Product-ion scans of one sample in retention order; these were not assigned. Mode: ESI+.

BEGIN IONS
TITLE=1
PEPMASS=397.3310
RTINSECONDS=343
123.036 6
125.096 5
184.889 7
304.805 4
333.824 5
340.084 4
379.314 13
380.315 7
381.306 6
386.978 5
395.161 13
397.327 100
END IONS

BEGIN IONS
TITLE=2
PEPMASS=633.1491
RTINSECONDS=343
148.066 2
150.166 4
167.051 3
227.041 2
283.050 5
298.083 4
301.075 3
319.154 3
332.109 3
356.979 3
357.071 2
359.066 2
359.897 2
371.100 5
372.096 5
373.097 4
421.907 3
463.376 3
591.228 2
592.193 3
630.231 3
633.152 100
END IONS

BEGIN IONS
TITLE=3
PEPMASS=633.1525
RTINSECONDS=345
223.059 5
225.056 4
226.949 4
265.879 4
299.142 4
307.259 5
329.239 9
331.100 9
332.101 10
353.281 28
371.097 10
373.097 10
386.843 5
432.073 6
448.123 5
467.158 4
630.238 18
631.248 4
631.305 6
631.389 4
631.504 7
633.150 100
END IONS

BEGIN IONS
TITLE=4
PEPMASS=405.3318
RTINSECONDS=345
156.039 2
163.071 2
182.086 3
271.303 1
288.167 2
289.938 3
319.154 2
347.249 1
362.070 2
373.333 2
389.186 2
403.251 1
403.290 2
403.761 1
405.335 100
END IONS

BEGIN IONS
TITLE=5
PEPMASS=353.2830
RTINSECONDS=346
99.058 3
113.077 4
123.115 2
140.086 3
145.099 5
210.192 3
237.113 2
248.170 3
263.113 3
267.010 4
296.282 8
313.095 3
313.297 3
314.297 3
315.307 2
319.113 2
331.304 20
339.231 3
351.275 3
353.281 100
END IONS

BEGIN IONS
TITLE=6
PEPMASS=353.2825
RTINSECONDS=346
95.031 3
111.058 2
113.076 6
115.056 3
117.073 4
129.075 3
131.086 3
135.078 2
145.102 2
147.113 4
231.211 3
264.124 2
285.260 2
295.283 3
296.288 2
313.292 5
331.301 21
351.237 2
353.281 100
END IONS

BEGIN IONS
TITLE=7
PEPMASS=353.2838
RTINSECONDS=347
75.026 3
85.098 6
125.016 7
131.087 5
213.131 6
313.290 10
331.303 37
332.300 4
334.204 3
351.137 7
351.172 5
353.280 100
END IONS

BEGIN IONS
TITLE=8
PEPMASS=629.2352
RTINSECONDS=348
144.070 8
253.269 6
299.115 7
331.102 100
332.094 13
333.104 13
343.106 28
344.113 7
345.277 7
346.153 7
355.068 16
371.098 11
375.283 6
381.295 6
391.274 6
391.312 7
429.166 9
486.968 5
589.335 6
627.363 6
627.509 6
629.237 74
END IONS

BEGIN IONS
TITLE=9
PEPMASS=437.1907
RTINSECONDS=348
80.949 6
195.168 13
196.989 6
211.092 14
220.052 9
228.996 9
239.054 6
303.116 7
304.132 12
322.148 10
326.104 9
348.188 9
353.071 8
361.187 14
381.159 6
399.252 8
403.378 8
435.297 11
435.374 12
437.197 100
END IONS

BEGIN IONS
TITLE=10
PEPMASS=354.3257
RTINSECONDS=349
77.004 16
80.946 8
89.039 7
113.075 10
121.062 9
132.077 8
139.079 8
150.103 7
191.150 8
240.125 7
251.128 7
284.246 11
295.280 21
313.291 53
314.299 13
318.077 9
331.304 100
332.301 11
350.326 14
352.178 7
352.210 8
354.320 27
END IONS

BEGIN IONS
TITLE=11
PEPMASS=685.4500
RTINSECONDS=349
178.996 5
237.105 4
241.134 5
286.040 4
320.988 4
323.151 5
351.287 6
353.074 5
353.116 4
353.282 100
354.287 14
377.277 5
473.085 5
477.406 4
555.005 4
555.123 4
582.158 4
641.188 20
643.186 8
644.191 6
651.164 4
651.227 12
END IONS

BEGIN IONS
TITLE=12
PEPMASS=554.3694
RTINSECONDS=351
147.050 8
155.096 16
184.889 9
193.080 14
205.104 9
216.835 11
284.864 9
293.135 11
310.170 11
361.228 13
417.738 14
443.441 9
489.157 13
493.213 10
513.759 11
533.502 9
545.522 19
550.630 15
551.359 16
551.629 100
552.640 35
554.373 68
END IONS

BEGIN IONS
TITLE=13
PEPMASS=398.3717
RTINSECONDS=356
99.111 12
101.057 8
121.098 14
149.133 12
172.094 9
184.875 13
193.076 8
193.116 9
214.036 8
223.209 8
223.883 16
240.221 9
273.201 10
282.276 19
303.302 9
325.117 9
338.339 100
339.345 12
340.053 10
341.348 8
356.273 8
379.298 12
END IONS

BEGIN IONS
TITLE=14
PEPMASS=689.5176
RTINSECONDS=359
190.900 11
195.096 12
291.231 9
311.195 11
332.887 11
359.777 9
410.745 11
422.242 11
431.115 12
451.793 14
455.214 12
465.160 11
483.739 10
510.058 10
519.426 11
524.475 12
663.838 9
685.131 13
686.158 9
686.450 18
687.471 10
689.516 100
END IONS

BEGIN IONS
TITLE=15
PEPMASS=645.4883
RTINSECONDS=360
80.948 11
186.998 12
216.916 11
249.142 14
253.139 10
271.118 9
313.032 12
326.787 12
326.876 10
347.181 16
348.082 10
427.888 9
441.320 13
446.707 10
451.961 9
471.174 14
473.156 9
559.550 10
563.002 9
643.412 8
643.610 12
645.491 100
END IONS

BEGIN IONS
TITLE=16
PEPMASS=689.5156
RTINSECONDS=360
80.946 9
186.109 9
202.029 9
206.891 7
240.966 10
254.824 8
296.274 10
305.088 7
348.910 13
353.253 9
357.150 13
381.309 10
455.844 6
458.921 8
461.688 10
464.417 7
485.360 8
588.756 7
647.274 8
686.435 23
687.011 11
689.516 100
END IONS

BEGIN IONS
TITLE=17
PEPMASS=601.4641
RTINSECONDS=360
80.952 9
173.113 10
190.043 8
233.077 9
240.187 8
242.842 10
278.055 11
293.898 10
300.814 10
304.100 18
305.803 11
361.785 8
432.751 11
465.012 10
485.355 10
517.498 9
532.812 9
539.136 9
558.224 8
598.413 8
598.631 8
601.470 100
END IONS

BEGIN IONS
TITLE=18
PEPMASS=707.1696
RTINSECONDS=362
184.886 3
198.857 2
223.062 2
266.999 4
286.001 2
287.033 2
293.135 2
341.010 3
355.075 3
357.070 3
358.072 2
360.036 2
361.766 2
363.178 2
373.091 6
380.759 2
431.087 3
447.118 2
522.118 2
593.004 2
705.533 3
707.171 100
END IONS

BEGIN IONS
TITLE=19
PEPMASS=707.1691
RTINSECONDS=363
153.022 1
224.059 3
225.055 2
281.046 2
297.087 2
299.063 1
301.060 1
355.069 2
357.059 4
361.020 1
373.097 3
374.090 2
375.084 1
393.165 1
430.085 1
436.367 1
447.075 1
447.124 3
449.122 1
553.729 1
692.276 2
707.170 100
END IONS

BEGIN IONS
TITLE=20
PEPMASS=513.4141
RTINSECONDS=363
160.093 5
175.056 6
184.942 6
195.104 4
211.085 6
224.031 5
242.897 5
244.049 6
244.841 5
257.271 6
270.920 5
278.759 5
284.821 7
295.901 7
353.794 5
388.911 5
433.113 7
442.966 5
457.848 5
510.312 7
511.331 7
513.416 100
END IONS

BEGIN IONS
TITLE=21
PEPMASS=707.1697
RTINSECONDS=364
82.945 1
223.062 1
298.778 1
301.065 1
342.004 1
355.066 3
356.067 1
357.068 3
371.107 1
373.097 3
374.090 1
402.738 1
430.087 2
431.093 2
445.116 2
446.124 1
447.118 1
448.131 2
502.958 2
704.569 1
705.652 1
707.171 100
END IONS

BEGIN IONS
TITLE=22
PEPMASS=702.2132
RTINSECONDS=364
149.018 16
149.042 17
223.062 34
256.822 18
267.001 21
281.051 23
301.058 19
355.070 100
357.070 23
359.026 18
362.017 21
371.056 22
371.104 66
372.104 32
429.108 23
432.092 18
445.120 33
446.131 20
559.507 18
560.523 24
601.117 17
633.919 20
END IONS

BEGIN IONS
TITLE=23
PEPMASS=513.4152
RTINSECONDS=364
90.978 13
157.087 11
157.120 14
184.887 8
185.888 14
190.902 9
224.092 12
256.265 9
283.260 8
285.063 12
307.939 8
342.776 8
382.743 7
391.295 7
433.780 10
441.479 8
444.808 8
507.812 10
510.502 13
511.337 9
511.387 7
513.409 100
END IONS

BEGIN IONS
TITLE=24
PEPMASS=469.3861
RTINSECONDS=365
162.902 7
209.080 5
217.036 7
224.985 7
228.097 4
250.988 10
256.826 8
281.797 5
297.139 8
300.162 8
342.778 11
384.961 8
400.797 6
408.977 6
414.211 5
415.257 4
415.786 6
420.232 6
421.408 8
423.851 6
466.532 9
469.392 100
END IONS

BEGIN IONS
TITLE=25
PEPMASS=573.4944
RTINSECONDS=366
80.949 12
135.042 8
173.007 10
217.924 7
224.129 9
233.168 9
266.791 10
281.169 11
286.767 9
300.120 14
305.806 10
365.895 10
435.963 11
457.317 8
489.184 14
490.695 8
509.237 11
570.418 9
571.370 12
571.457 7
571.620 11
573.494 100
END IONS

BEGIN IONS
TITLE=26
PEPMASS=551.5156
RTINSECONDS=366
104.995 37
175.025 34
176.043 29
242.801 33
254.816 27
281.299 23
282.280 45
283.278 32
295.266 36
298.337 25
299.305 30
301.890 25
304.828 31
313.283 100
326.905 32
343.064 38
354.276 34
357.901 27
372.918 23
398.868 40
465.937 25
485.316 52
END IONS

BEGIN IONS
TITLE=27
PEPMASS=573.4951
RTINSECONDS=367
80.943 7
113.057 6
125.021 8
206.904 13
227.980 6
248.856 11
258.821 5
272.280 8
282.279 8
359.258 9
367.978 11
381.297 6
408.048 6
449.837 7
458.371 7
487.767 5
493.127 6
516.436 8
536.240 6
540.434 10
567.195 8
573.493 100
END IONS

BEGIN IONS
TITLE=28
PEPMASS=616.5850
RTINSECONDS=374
135.114 20
198.862 21
223.935 20
243.927 16
274.930 14
290.923 16
290.975 17
338.145 14
347.968 18
392.035 15
393.963 24
455.962 14
456.144 15
475.984 18
497.393 12
520.005 12
527.465 16
533.377 19
540.007 44
559.040 19
559.499 14
616.583 100
END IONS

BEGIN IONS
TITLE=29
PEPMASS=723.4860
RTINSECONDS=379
245.956 3
383.144 4
495.272 6
551.321 6
552.334 5
607.393 9
663.457 15
664.448 8
664.481 10
685.436 100
686.441 23
687.439 8
END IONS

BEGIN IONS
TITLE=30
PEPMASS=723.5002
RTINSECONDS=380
495.271 7
552.336 6
607.387 6
608.396 4
663.465 24
664.460 12
685.433 100
686.440 32
687.435 17
END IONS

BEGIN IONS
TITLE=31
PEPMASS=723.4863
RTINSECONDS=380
439.194 5
495.268 6
496.268 3
551.329 16
607.386 9
608.401 9
663.459 16
664.463 9
665.462 3
685.438 100
686.435 41
687.442 4
END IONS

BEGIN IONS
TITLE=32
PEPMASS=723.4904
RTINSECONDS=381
439.200 4
495.266 4
551.333 6
552.329 4
607.389 8
663.456 19
664.457 6
685.436 100
686.437 37
687.450 5
END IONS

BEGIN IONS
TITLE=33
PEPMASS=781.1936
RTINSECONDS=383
116.096 11
124.087 21
197.079 11
262.144 11
283.028 11
299.101 11
330.726 11
355.056 11
358.068 11
374.099 13
375.117 11
444.787 11
446.122 10
451.727 17
495.262 12
504.090 10
514.413 12
549.390 12
582.983 13
673.752 11
778.502 12
781.188 100
END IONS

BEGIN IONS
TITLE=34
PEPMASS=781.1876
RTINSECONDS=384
267.997 4
282.049 3
287.006 3
297.077 4
299.072 3
355.071 10
356.074 10
358.061 4
360.036 4
361.019 4
371.116 3
371.763 4
372.104 6
373.092 5
374.093 5
429.079 4
445.109 4
447.113 6
555.325 3
621.742 3
778.236 3
781.190 100
END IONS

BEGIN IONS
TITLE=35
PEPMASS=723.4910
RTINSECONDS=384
439.201 5
495.270 11
551.332 11
607.384 9
608.388 4
663.455 23
664.455 12
685.437 100
686.436 26
687.444 6
END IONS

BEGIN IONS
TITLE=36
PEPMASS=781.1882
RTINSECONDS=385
223.063 3
225.053 4
281.045 3
285.011 3
297.077 3
298.072 2
299.059 2
302.051 2
355.068 6
356.065 2
357.067 3
360.032 2
371.102 3
372.098 6
373.093 4
431.084 2
445.115 2
446.139 2
447.124 3
505.106 3
663.443 2
781.189 100
END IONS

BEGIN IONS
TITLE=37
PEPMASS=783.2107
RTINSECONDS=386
124.081 8
242.176 7
278.183 8
281.841 6
284.811 9
296.928 6
386.999 6
403.189 7
429.902 8
447.125 6
483.738 7
488.196 7
494.819 7
551.322 6
607.401 10
663.443 11
666.580 7
722.473 7
723.534 6
732.425 6
779.685 11
781.189 100
END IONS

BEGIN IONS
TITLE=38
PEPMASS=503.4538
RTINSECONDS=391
80.948 11
107.972 10
190.903 8
196.864 11
197.077 14
200.856 18
214.913 8
237.083 11
245.038 8
266.163 11
289.881 11
294.002 11
342.767 11
366.941 8
424.165 15
440.796 12
448.209 10
449.353 8
460.235 10
477.237 11
501.377 9
503.453 100
END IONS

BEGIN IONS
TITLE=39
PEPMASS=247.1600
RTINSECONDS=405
80.946 14
107.965 4
118.966 5
124.086 100
125.090 17
162.904 4
166.095 4
176.982 5
189.038 3
END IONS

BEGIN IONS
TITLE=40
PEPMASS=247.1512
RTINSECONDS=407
80.947 10
107.959 4
124.085 100
125.088 5
148.084 5
149.090 7
204.933 3
END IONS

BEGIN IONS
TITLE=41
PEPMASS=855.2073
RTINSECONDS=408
190.906 21
268.970 19
281.847 17
285.000 16
299.075 34
341.018 25
355.065 23
356.077 34
360.044 19
369.222 21
370.812 20
371.093 34
371.134 20
373.099 38
411.798 15
429.074 29
445.117 27
446.118 21
558.986 19
609.971 15
853.576 16
855.210 100
END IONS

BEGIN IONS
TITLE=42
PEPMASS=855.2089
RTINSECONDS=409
224.033 4
224.057 6
266.999 4
282.046 4
297.083 5
299.058 12
342.017 4
355.069 8
356.074 6
357.068 6
371.097 20
372.097 10
373.101 8
374.095 4
429.083 6
430.088 4
442.670 5
446.115 5
600.673 4
618.623 4
851.260 4
855.207 100
END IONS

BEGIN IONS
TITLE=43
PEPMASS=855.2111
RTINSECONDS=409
223.060 4
224.063 3
225.040 6
283.048 4
298.016 3
299.056 8
301.049 4
355.071 8
356.072 7
357.066 5
367.180 4
371.095 3
372.101 8
373.098 5
404.750 4
431.110 4
445.860 4
446.118 7
447.124 4
515.289 4
852.244 4
855.207 100
END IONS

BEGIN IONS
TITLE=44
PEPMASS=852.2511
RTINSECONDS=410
200.862 11
281.049 31
299.061 29
341.016 25
355.069 71
356.070 16
357.070 16
358.065 21
359.027 42
361.025 12
371.098 100
372.106 49
373.090 20
373.112 16
429.090 26
430.093 12
431.092 14
445.123 36
446.111 15
447.129 12
517.119 12
815.204 17
END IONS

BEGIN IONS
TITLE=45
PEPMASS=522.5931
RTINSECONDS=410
80.947 28
90.975 14
107.965 11
118.969 9
148.931 7
151.118 8
163.907 8
176.035 10
257.955 10
325.093 8
332.016 10
340.773 12
340.957 6
351.760 10
363.251 8
399.042 7
437.201 13
464.952 6
482.964 8
507.407 10
519.258 13
522.596 100
END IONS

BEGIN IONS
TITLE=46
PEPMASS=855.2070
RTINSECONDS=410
140.068 8
167.054 7
223.065 10
281.049 8
288.005 10
292.839 8
355.075 14
356.067 11
357.064 20
368.046 7
371.103 12
381.994 7
398.127 7
427.194 7
431.085 9
446.133 11
447.116 16
503.691 7
637.694 8
679.532 7
736.416 7
855.206 100
END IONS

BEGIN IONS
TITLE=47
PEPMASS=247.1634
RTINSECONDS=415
80.947 7
107.046 4
124.061 4
124.085 100
125.083 9
132.968 3
206.138 3
234.843 3
247.166 17
END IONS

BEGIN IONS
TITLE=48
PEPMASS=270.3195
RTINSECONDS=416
80.947 31
90.976 51
132.987 55
143.006 35
189.115 45
230.124 63
242.129 52
254.249 100
254.841 51
END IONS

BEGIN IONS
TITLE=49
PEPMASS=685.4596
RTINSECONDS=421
133.086 38
134.017 42
206.992 32
240.853 40
294.929 35
303.961 37
313.062 37
340.768 36
347.682 36
350.756 38
413.786 38
434.289 58
451.287 42
457.884 39
461.117 43
491.857 43
517.956 46
659.861 35
682.110 33
683.150 35
683.409 67
683.462 100
END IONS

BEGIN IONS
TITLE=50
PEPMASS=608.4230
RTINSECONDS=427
158.964 11
196.861 10
240.974 12
283.835 9
296.878 12
297.824 11
301.935 16
342.782 10
355.049 9
375.816 13
406.770 17
411.207 12
413.858 11
437.216 9
474.878 11
563.942 10
566.989 11
582.981 10
605.426 19
605.523 9
606.544 9
608.422 100
END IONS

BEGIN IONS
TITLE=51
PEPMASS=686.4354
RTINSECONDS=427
80.948 8
206.887 5
206.910 6
216.921 12
232.058 6
238.860 6
321.001 6
330.846 7
418.063 8
428.945 6
446.008 7
456.853 8
463.015 6
513.962 6
516.968 6
579.553 6
598.929 6
609.416 6
653.178 6
683.445 7
684.488 7
686.443 100
END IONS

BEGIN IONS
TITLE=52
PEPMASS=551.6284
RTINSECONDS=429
80.946 5
90.974 10
123.117 4
137.125 5
192.904 5
226.954 6
251.126 4
277.252 5
287.051 4
298.348 6
360.927 4
370.737 4
375.770 4
382.905 5
407.268 6
445.227 6
487.910 4
493.000 6
494.293 4
549.461 4
549.605 7
551.629 100
END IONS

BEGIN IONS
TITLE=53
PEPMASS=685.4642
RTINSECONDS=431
209.033 39
256.819 88
283.826 47
300.880 38
303.834 63
324.050 55
393.893 44
410.213 44
428.920 64
436.985 56
487.731 56
503.045 48
511.369 41
515.133 47
515.781 42
569.389 100
570.400 52
603.432 69
618.965 45
626.373 45
646.994 41
683.417 41
END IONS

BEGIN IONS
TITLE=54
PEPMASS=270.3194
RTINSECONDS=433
80.945 50
148.075 64
185.892 52
186.220 100
195.102 58
200.854 50
210.892 60
213.006 42
254.243 64
END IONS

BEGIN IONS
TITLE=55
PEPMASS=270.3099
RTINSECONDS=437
80.942 31
105.067 25
184.200 24
186.216 100
187.219 20
209.079 46
254.236 26
END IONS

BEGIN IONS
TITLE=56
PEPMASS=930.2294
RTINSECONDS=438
107.965 14
162.081 17
190.971 15
235.966 11
281.052 19
343.027 14
355.060 25
356.069 21
359.065 13
372.110 19
383.241 16
401.293 16
447.119 12
505.100 11
584.671 15
621.834 11
690.823 11
735.830 11
776.738 11
891.246 13
919.364 17
930.232 100
END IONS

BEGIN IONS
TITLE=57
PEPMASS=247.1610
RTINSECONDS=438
80.947 5
82.941 5
119.975 6
124.049 3
124.086 100
125.086 28
165.110 14
181.974 6
189.043 7
203.909 8
247.163 3
END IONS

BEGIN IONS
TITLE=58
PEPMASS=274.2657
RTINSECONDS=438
80.948 35
82.932 6
215.039 7
231.896 9
256.248 7
274.269 100
END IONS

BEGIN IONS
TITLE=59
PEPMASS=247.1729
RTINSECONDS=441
80.946 9
90.978 4
124.055 3
124.085 100
125.085 13
126.066 3
148.086 10
186.960 4
206.134 7
END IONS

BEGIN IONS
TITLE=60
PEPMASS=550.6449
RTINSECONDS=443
158.962 53
173.065 25
181.080 28
184.892 23
196.869 24
202.991 26
218.922 21
219.035 55
245.957 20
260.831 20
275.110 25
277.095 31
282.991 27
296.330 27
298.345 91
299.352 100
300.353 20
302.859 23
396.782 19
421.745 23
442.260 28
501.095 23
END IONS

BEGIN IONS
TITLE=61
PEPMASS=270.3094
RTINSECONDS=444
124.084 10
186.220 14
187.209 6
214.980 10
270.313 100
END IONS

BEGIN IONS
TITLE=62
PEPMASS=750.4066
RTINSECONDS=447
149.098 14
226.945 24
243.946 11
261.867 12
280.892 12
301.024 13
331.141 18
369.887 11
412.879 17
414.854 11
471.899 14
534.998 12
653.320 22
657.346 11
693.336 13
709.284 20
709.384 100
710.396 36
711.379 36
712.367 13
746.699 11
748.670 17
END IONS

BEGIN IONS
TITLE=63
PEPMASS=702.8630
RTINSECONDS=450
158.959 17
177.906 7
226.949 100
227.951 9
237.910 9
262.905 10
282.892 7
337.824 7
345.093 8
359.840 9
362.886 7
363.922 10
391.211 11
430.918 43
431.912 8
475.697 6
495.823 10
498.908 8
563.855 11
566.888 7
569.770 10
635.721 7
END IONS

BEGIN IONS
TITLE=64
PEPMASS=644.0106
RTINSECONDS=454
188.922 10
202.900 10
214.912 8
268.835 10
288.918 9
309.920 11
355.919 8
358.886 9
388.658 6
437.653 6
506.788 11
534.726 6
534.794 9
544.969 10
547.603 7
551.215 11
555.308 7
556.973 9
566.709 12
578.906 9
580.962 11
644.009 100
END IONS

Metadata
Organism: Homo sapiens
Instrument: maXis
Study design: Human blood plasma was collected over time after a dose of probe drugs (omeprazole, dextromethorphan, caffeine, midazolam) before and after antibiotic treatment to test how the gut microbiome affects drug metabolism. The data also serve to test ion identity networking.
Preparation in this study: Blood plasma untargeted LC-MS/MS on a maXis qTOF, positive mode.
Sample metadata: method: LC-MS/MS positive mode maXis; clinical group: after antibiotics; material: blood plasma; treatment: probe drugs (omeprazole, dextromethorphan, caffeine, midazolam); time: 480 min after dosing
Project: INN - Drug Metabolism Blood
MassIVE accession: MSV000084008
